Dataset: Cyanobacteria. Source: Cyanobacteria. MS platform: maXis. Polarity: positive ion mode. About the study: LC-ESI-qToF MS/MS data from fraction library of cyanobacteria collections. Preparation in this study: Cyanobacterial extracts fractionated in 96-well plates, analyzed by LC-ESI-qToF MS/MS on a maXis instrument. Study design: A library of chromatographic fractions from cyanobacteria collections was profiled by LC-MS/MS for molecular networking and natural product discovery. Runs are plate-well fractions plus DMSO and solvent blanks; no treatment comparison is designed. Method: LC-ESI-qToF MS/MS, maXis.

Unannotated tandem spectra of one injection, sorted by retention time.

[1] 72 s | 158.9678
97.993: 37
98.992: 4
99.990: 10
104.084: 4
106.999: 44
107.080: 5
107.997: 5
108.997: 4
116.005: 100
116.978: 4
117.003: 18
117.999: 10
119.024: 4
120.883: 4
125.007: 17
126.018: 6
134.981: 5
137.001: 28
137.043: 3
137.134: 4
138.001: 10
138.039: 5
140.996: 8
141.093: 5
144.050: 4
146.007: 37
146.983: 4
147.004: 13
147.998: 4
157.015: 4
158.966: 4

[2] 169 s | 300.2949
99.081: 22
101.950: 23
105.071: 20
135.125: 21
140.142: 100
179.968: 21
180.986: 23
183.996: 21
197.972: 21
198.057: 19
204.964: 21
204.983: 21
213.072: 22
219.012: 22
219.097: 64
220.102: 46
223.097: 61
227.188: 25
229.099: 26
238.195: 20
243.147: 23
246.025: 28
250.133: 23
251.107: 20
251.148: 21
253.071: 22
260.205: 22
261.185: 21
263.735: 28
270.146: 20
271.085: 22
273.189: 20
275.202: 20
278.181: 23
283.171: 23
297.075: 21

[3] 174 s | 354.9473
118.946: 8
139.114: 7
144.081: 8
148.010: 8
155.126: 8
158.107: 8
161.093: 7
178.795: 7
180.065: 9
197.087: 8
201.040: 9
207.037: 9
224.014: 8
240.983: 8
250.191: 8
260.113: 8
265.101: 8
267.097: 8
272.174: 9
273.000: 11
275.000: 15
277.051: 8
279.192: 8
283.188: 8
289.166: 8
308.997: 8
311.071: 8
335.197: 8
337.903: 23
337.959: 8
339.900: 36
340.201: 9
341.901: 11
352.140: 7
352.927: 100
353.225: 16

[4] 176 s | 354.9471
117.053: 4
122.076: 4
135.079: 4
146.104: 4
155.072: 4
177.089: 4
181.062: 4
185.035: 4
221.123: 4
222.257: 4
240.979: 4
247.923: 5
261.009: 4
262.963: 5
273.004: 11
274.007: 7
274.999: 8
275.143: 4
276.011: 5
277.070: 5
278.088: 4
278.188: 4
305.165: 4
305.995: 5
307.993: 6
318.247: 4
328.068: 5
335.137: 4
336.111: 4
336.147: 4
337.905: 22
339.902: 26
340.902: 8
341.899: 16
352.929: 100
353.226: 9

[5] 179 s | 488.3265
121.096: 59
135.119: 62
145.062: 64
151.072: 58
157.113: 61
169.030: 62
198.114: 65
205.124: 58
207.100: 60
212.113: 62
233.156: 56
240.989: 58
255.093: 64
255.201: 65
273.098: 58
279.067: 72
283.128: 61
313.026: 60
314.052: 64
328.170: 70
332.274: 67
358.162: 55
359.108: 55
368.134: 59
403.147: 100
403.183: 62
404.182: 60
407.489: 73
410.298: 68
413.266: 92
426.282: 64
430.102: 57
439.358: 65
465.137: 61
475.155: 58
486.185: 60

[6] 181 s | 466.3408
107.082: 4
123.119: 3
126.106: 3
128.044: 3
133.105: 5
143.084: 3
169.099: 3
171.114: 4
209.132: 10
211.111: 4
212.132: 3
213.167: 6
227.143: 5
239.178: 4
244.179: 4
255.173: 4
278.200: 4
279.116: 3
282.196: 3
283.200: 3
319.241: 5
320.242: 4
337.253: 18
338.254: 8
355.278: 3
406.223: 3
412.285: 100
413.287: 46
414.289: 6
430.296: 53
431.300: 28
432.304: 4
448.305: 10
449.309: 5
463.266: 4
464.244: 4

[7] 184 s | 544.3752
59.068: 8
137.090: 8
147.117: 10
150.977: 10
156.921: 11
159.120: 15
184.076: 13
188.107: 9
215.141: 9
236.147: 100
237.165: 10
243.105: 9
258.055: 9
265.122: 8
309.031: 9
334.808: 9
391.084: 9
403.093: 10
403.161: 9
403.189: 8
409.184: 12
414.191: 17
415.201: 9
416.160: 11
440.032: 9
455.186: 13
465.294: 8
495.209: 8
496.222: 10
503.776: 9
512.321: 14
513.335: 9
514.332: 8
523.246: 12
541.257: 22
542.266: 33

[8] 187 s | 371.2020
99.090: 25
109.095: 19
143.084: 29
157.091: 21
169.098: 21
175.111: 21
181.081: 20
195.097: 32
218.085: 21
228.128: 23
231.111: 20
255.104: 20
263.135: 21
281.131: 29
282.140: 24
291.191: 30
292.153: 28
293.127: 19
294.086: 21
295.205: 20
311.126: 21
314.134: 21
323.189: 21
324.154: 28
329.148: 20
339.111: 19
339.157: 100
340.159: 22
341.170: 34
351.206: 28
353.133: 19
353.170: 28
354.177: 35
358.210: 19
369.166: 38
369.221: 50

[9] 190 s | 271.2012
56.963: 54
76.013: 57
89.039: 66
91.056: 58
110.079: 57
118.077: 62
127.002: 59
151.009: 61
156.091: 59
159.008: 55
159.103: 62
161.056: 55
167.092: 66
168.083: 61
170.125: 57
180.100: 54
182.084: 80
184.109: 54
185.111: 68
191.975: 79
192.063: 75
209.013: 55
209.125: 64
213.102: 75
213.162: 59
215.142: 82
215.165: 67
226.153: 58
227.125: 59
229.128: 68
236.154: 64
237.124: 63
238.225: 63
255.111: 100
256.120: 58
262.808: 58

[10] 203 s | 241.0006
84.962: 7
93.018: 9
101.932: 7
104.999: 8
105.068: 9
110.107: 7
117.006: 9
123.119: 7
129.071: 6
137.020: 7
146.013: 8
151.939: 7
157.096: 7
159.130: 10
160.063: 9
162.884: 7
162.973: 100
164.967: 11
167.068: 7
175.041: 9
177.161: 8
179.083: 7
180.901: 7
180.983: 59
181.061: 8
195.107: 11
195.139: 8
199.091: 7
200.982: 7
203.106: 7
204.080: 7
215.039: 7
216.119: 8
219.105: 11
231.101: 7
237.117: 7

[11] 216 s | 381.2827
109.101: 16
123.083: 19
131.085: 20
133.099: 26
139.111: 15
151.005: 16
165.164: 17
172.786: 16
173.131: 19
181.107: 21
191.109: 18
217.092: 17
231.134: 15
254.089: 15
262.120: 24
269.097: 17
289.220: 17
296.935: 18
303.160: 20
304.151: 15
305.141: 15
305.178: 14
306.181: 16
307.108: 17
313.141: 15
316.114: 18
318.218: 19
323.189: 20
324.156: 19
331.067: 18
331.139: 15
331.693: 19
337.773: 17
351.263: 17
363.229: 17
379.247: 100

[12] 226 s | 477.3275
62.890: 59
135.043: 60
135.946: 64
136.078: 69
141.103: 73
180.094: 63
188.986: 60
214.047: 60
217.071: 62
225.080: 68
226.957: 72
252.070: 74
263.099: 64
269.107: 62
282.067: 60
289.294: 64
304.019: 64
312.170: 58
315.229: 58
320.996: 73
327.157: 58
327.222: 78
329.240: 64
342.166: 73
348.085: 65
357.164: 100
361.191: 58
361.241: 77
368.339: 63
373.170: 63
402.203: 69
414.782: 63
439.235: 63
475.215: 71
475.324: 59
475.365: 58

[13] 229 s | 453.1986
139.031: 33
141.053: 30
149.061: 26
161.061: 31
181.017: 25
181.070: 25
181.100: 37
185.084: 27
202.995: 26
210.953: 32
211.060: 25
218.913: 23
221.047: 25
230.844: 28
239.088: 23
243.092: 24
261.051: 26
287.132: 28
312.181: 100
314.778: 26
315.142: 27
315.672: 27
339.963: 25
348.197: 29
373.172: 57
376.310: 31
379.186: 27
393.833: 25
394.208: 28
405.199: 25
405.703: 27
406.052: 23
411.217: 35
413.257: 23
450.238: 36
451.231: 24

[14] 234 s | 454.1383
115.032: 54
116.034: 25
116.117: 29
122.976: 31
139.032: 47
140.032: 26
176.016: 26
187.003: 26
202.995: 26
204.143: 27
221.047: 25
238.977: 70
240.978: 52
283.129: 26
285.118: 26
293.156: 28
295.926: 30
310.056: 41
312.046: 43
312.176: 50
313.062: 31
313.176: 27
338.046: 100
339.048: 37
340.044: 86
342.044: 95
344.044: 27
347.901: 26
373.189: 30
389.129: 29
397.189: 26
413.710: 26
418.133: 51
419.130: 29
435.243: 26
452.074: 48

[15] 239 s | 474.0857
105.004: 48
131.088: 55
135.102: 42
141.092: 47
157.963: 44
162.107: 44
167.039: 61
175.081: 49
194.095: 41
195.100: 43
202.934: 43
214.046: 56
215.104: 52
219.101: 53
231.090: 41
232.017: 45
235.184: 42
249.180: 45
257.113: 44
259.138: 42
263.088: 41
267.190: 50
293.048: 44
310.245: 49
315.087: 62
317.135: 44
328.954: 44
334.182: 42
343.183: 44
346.193: 50
357.174: 50
374.035: 43
438.080: 100
440.074: 88
442.075: 42
472.249: 48

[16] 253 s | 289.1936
109.101: 49
116.106: 45
117.109: 41
121.080: 49
131.088: 73
135.119: 32
142.080: 44
144.039: 44
145.102: 55
161.133: 48
162.970: 42
173.092: 38
173.126: 37
207.060: 38
211.062: 46
211.117: 33
213.096: 34
214.166: 39
223.098: 57
229.992: 43
232.097: 41
235.077: 35
245.078: 38
246.047: 33
251.095: 47
253.193: 44
254.185: 37
261.147: 34
270.215: 40
271.167: 36
273.180: 100
275.199: 38
287.160: 40
287.190: 39
287.214: 37
287.309: 38

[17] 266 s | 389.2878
107.969: 38
139.996: 43
155.089: 44
156.097: 36
158.077: 36
185.062: 49
196.047: 44
199.073: 36
206.088: 47
207.060: 38
215.105: 37
222.071: 38
233.123: 76
257.114: 48
258.133: 42
287.163: 57
293.101: 38
303.132: 37
308.913: 43
315.148: 43
318.179: 41
319.174: 44
324.130: 45
339.193: 37
341.162: 58
345.167: 100
346.166: 39
347.666: 43
349.170: 38
364.182: 45
368.111: 40
369.146: 44
371.258: 59
371.792: 51
373.129: 41
387.239: 45

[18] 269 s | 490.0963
95.047: 1
116.969: 1
164.105: 5
168.053: 2
206.056: 1
219.059: 1
260.077: 2
262.077: 1
291.009: 1
342.124: 8
343.130: 5
343.254: 1
352.898: 1
356.229: 1
357.209: 1
368.244: 1
378.102: 5
379.103: 5
380.102: 2
381.096: 2
413.090: 1
439.536: 2
452.093: 35
452.182: 2
452.415: 2
453.096: 7
454.092: 14
455.090: 5
455.280: 2
456.092: 3
457.106: 2
460.885: 2
483.312: 1
487.279: 1
488.071: 100
488.301: 2

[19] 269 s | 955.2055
245.062: 1
320.142: 1
323.976: 1
324.066: 1
342.123: 9
343.128: 3
378.101: 6
379.102: 2
380.095: 1
381.106: 3
407.332: 1
413.113: 1
416.120: 1
421.790: 1
431.117: 1
452.093: 31
453.095: 11
454.091: 22
455.092: 4
456.090: 3
457.082: 2
487.964: 1
488.071: 93
489.072: 24
490.068: 100
490.151: 1
490.221: 1
491.069: 16
492.065: 31
492.359: 1
493.066: 6
494.065: 3
554.292: 1
666.696: 1

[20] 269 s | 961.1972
147.996: 2
247.992: 2
262.119: 2
307.359: 2
320.143: 2
321.139: 3
335.221: 2
342.125: 12
343.129: 3
344.118: 3
378.099: 8
379.993: 2
380.099: 5
383.138: 2
385.732: 2
452.092: 14
453.095: 6
453.815: 2
454.090: 30
455.094: 7
456.088: 9
457.093: 5
488.069: 28
488.130: 3
489.070: 13
489.752: 2
490.067: 100
491.069: 40
492.065: 70
492.129: 2
493.066: 21
493.160: 3
494.062: 15
495.062: 3
498.916: 2
608.387: 2

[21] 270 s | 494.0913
137.115: 6
155.089: 6
164.104: 6
165.110: 5
174.059: 6
228.040: 6
253.005: 5
263.134: 5
272.118: 6
279.117: 6
302.896: 6
320.138: 6
328.122: 6
342.122: 22
343.132: 23
344.128: 8
379.109: 6
379.365: 5
380.111: 7
381.099: 10
386.999: 6
429.153: 6
454.090: 18
455.092: 8
455.344: 6
456.085: 18
457.074: 6
471.116: 6
473.321: 6
473.403: 6
490.079: 5
491.071: 33
491.191: 5
491.963: 6
492.066: 100
492.143: 6

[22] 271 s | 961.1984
248.020: 1
263.012: 1
293.970: 1
320.138: 4
342.125: 14
343.126: 4
344.131: 2
362.039: 2
373.405: 1
378.099: 5
380.096: 4
446.854: 2
450.040: 1
450.833: 2
452.096: 10
452.974: 2
453.099: 5
454.090: 24
454.158: 2
455.095: 5
456.089: 9
457.086: 2
488.071: 30
489.074: 12
490.068: 100
491.071: 34
491.981: 1
492.065: 55
492.135: 1
493.067: 24
494.063: 11
495.063: 3
523.400: 1
597.220: 2
606.093: 1
929.066: 1

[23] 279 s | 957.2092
125.095: 2
146.096: 2
259.149: 2
264.833: 2
302.814: 2
342.126: 12
343.125: 4
344.137: 3
356.921: 2
378.101: 5
379.112: 2
380.103: 6
381.103: 3
382.096: 2
385.245: 2
411.141: 2
416.106: 2
427.240: 2
451.917: 2
452.092: 19
453.099: 5
454.090: 16
455.098: 5
456.090: 4
477.113: 2
487.249: 2
488.070: 77
489.071: 19
490.067: 100
490.148: 2
490.470: 2
491.070: 20
492.066: 31
493.068: 7
493.148: 2
494.061: 9

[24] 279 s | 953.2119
107.964: 2
164.108: 2
184.063: 2
265.115: 2
288.934: 2
331.191: 2
333.207: 3
341.139: 2
342.124: 12
343.127: 4
378.101: 8
380.094: 3
380.123: 3
416.122: 3
435.056: 2
452.008: 2
452.094: 29
453.090: 4
454.090: 15
455.089: 5
456.094: 3
487.983: 2
488.071: 100
488.269: 2
489.072: 30
490.068: 73
490.597: 3
491.073: 12
492.065: 25
493.068: 3
515.262: 2
655.401: 2
721.315: 2
886.511: 2
949.546: 3
950.500: 2

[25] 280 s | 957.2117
164.103: 4
184.071: 6
299.200: 4
315.125: 3
342.123: 18
343.125: 6
378.104: 7
378.151: 3
379.105: 4
380.114: 3
380.445: 4
381.105: 4
397.705: 3
409.287: 3
434.701: 4
452.093: 24
453.093: 14
454.088: 23
455.094: 6
456.085: 9
457.085: 3
459.243: 4
468.464: 3
479.955: 3
488.071: 100
489.073: 26
489.923: 4
490.066: 100
491.071: 24
492.063: 50
493.065: 15
494.063: 11
618.318: 3
734.418: 3
750.657: 3
774.502: 3

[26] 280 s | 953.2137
163.073: 4
184.092: 3
189.107: 3
205.082: 3
213.086: 3
268.136: 3
342.124: 18
379.107: 5
380.095: 7
381.113: 3
418.109: 3
434.413: 3
452.092: 27
453.098: 4
454.091: 12
487.008: 3
488.071: 100
488.123: 3
488.286: 3
488.706: 3
489.074: 25
490.067: 98
491.069: 18
492.067: 29
493.072: 4
531.095: 3
625.353: 3
687.196: 3
764.221: 4
773.877: 3
811.996: 3
813.505: 3
832.972: 4
835.299: 3
909.382: 3
911.267: 3

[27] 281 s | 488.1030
129.047: 20
136.111: 11
136.974: 12
149.015: 13
164.106: 21
175.088: 12
206.072: 10
214.083: 11
214.150: 14
219.279: 13
249.134: 13
265.332: 10
289.902: 12
320.139: 15
339.194: 11
342.126: 53
343.123: 33
344.126: 12
373.176: 11
378.100: 51
380.096: 15
381.264: 12
394.046: 10
405.195: 10
411.128: 12
411.205: 10
417.247: 13
418.882: 10
452.093: 100
453.094: 27
454.090: 42
454.310: 12
455.096: 19
456.081: 21
469.175: 10
483.247: 12

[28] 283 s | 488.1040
164.109: 20
219.216: 12
233.111: 15
239.103: 13
247.075: 15
263.316: 13
265.733: 16
268.188: 13
276.243: 17
320.144: 14
330.126: 13
339.794: 12
342.124: 40
344.128: 12
344.926: 16
360.099: 15
365.280: 12
378.096: 21
378.153: 14
380.021: 15
402.902: 12
411.147: 13
424.181: 14
433.707: 14
435.806: 12
445.862: 15
451.239: 14
452.091: 100
453.097: 45
453.253: 13
454.091: 56
454.936: 12
455.091: 19
456.080: 18
467.185: 12
478.207: 12

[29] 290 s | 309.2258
62.016: 7
91.054: 7
107.043: 10
121.059: 9
125.096: 7
143.104: 6
145.097: 7
148.084: 11
149.093: 100
150.098: 11
152.086: 6
155.106: 10
163.097: 8
166.097: 30
169.123: 6
178.990: 7
179.068: 8
181.085: 11
185.110: 7
195.103: 13
201.167: 6
207.099: 44
208.108: 12
209.103: 11
222.979: 7
237.085: 7
244.268: 6
257.213: 6
258.878: 6
275.206: 10
276.203: 8
281.138: 6
290.230: 7
291.194: 27
292.199: 9
293.211: 17

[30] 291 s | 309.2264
111.045: 9
115.058: 8
124.052: 10
131.083: 15
137.097: 12
143.080: 9
149.094: 100
149.989: 9
159.117: 9
165.095: 8
166.096: 17
167.102: 16
168.108: 11
171.110: 9
175.077: 9
180.074: 9
183.059: 8
195.100: 12
198.156: 8
201.091: 8
201.246: 8
206.096: 8
207.099: 85
211.151: 8
217.073: 7
229.152: 7
235.130: 15
244.118: 10
261.118: 7
282.254: 7
283.046: 9
291.191: 17
292.198: 13
293.211: 13
307.155: 9
307.221: 11
